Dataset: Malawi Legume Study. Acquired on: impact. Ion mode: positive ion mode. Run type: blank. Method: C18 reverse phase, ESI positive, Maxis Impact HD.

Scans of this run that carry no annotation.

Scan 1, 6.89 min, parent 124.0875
M/Z	height (%)
84.043	3
107.060	4
109.065	2
124.088	100

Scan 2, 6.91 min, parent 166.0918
M/Z	height (%)
108.045	7
124.087	100
124.155	5
125.067	27
125.091	5
148.070	5
148.088	6
149.104	14
150.066	6
151.004	7
162.005	13

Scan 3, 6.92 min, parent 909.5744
M/Z	height (%)
87.045	7
153.081	8
231.092	6
270.976	9
290.025	7
292.897	7
338.110	10
362.870	7
369.154	7
415.893	8
607.401	9
750.556	11
755.045	7
905.621	16
905.728	7
906.642	14
907.631	8
909.576	100

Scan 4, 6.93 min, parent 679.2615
M/Z	height (%)
125.090	7
182.910	7
184.075	18
195.972	9
261.940	8
299.257	6
337.107	63
338.105	11
365.083	10
365.135	100
366.120	17
366.139	18
367.151	10
503.147	7
537.488	7
537.516	7
604.532	7
676.087	6

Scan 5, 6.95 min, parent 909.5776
M/Z	height (%)
87.045	4
88.050	4
167.977	4
255.058	6
334.994	5
337.111	4
525.274	4
647.575	4
787.552	4
794.111	4
794.922	4
859.465	4
863.581	10
865.576	5
905.621	6
906.617	6
907.589	4
909.576	100

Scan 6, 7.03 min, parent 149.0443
M/Z	height (%)
88.041	19
89.026	26
105.033	100
106.036	13
106.082	14

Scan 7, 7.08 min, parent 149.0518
M/Z	height (%)
105.033	100
106.036	28

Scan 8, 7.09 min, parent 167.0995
M/Z	height (%)
111.058	11
120.085	14
122.088	20
123.080	22
124.087	100
126.065	16
144.986	20
164.099	20

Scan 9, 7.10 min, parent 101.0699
M/Z	height (%)
79.021	12
90.947	5
101.070	100

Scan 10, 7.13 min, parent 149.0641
M/Z	height (%)
77.039	20
94.027	21
105.032	100
106.035	11
107.059	15
130.089	10

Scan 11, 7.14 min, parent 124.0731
M/Z	height (%)
81.072	69
84.044	100
107.060	75
117.958	72

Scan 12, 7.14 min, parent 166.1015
M/Z	height (%)
83.063	9
84.044	12
84.957	6
107.059	6
124.065	13
124.087	100
125.082	12
126.051	6
126.094	6
138.992	6
148.088	11
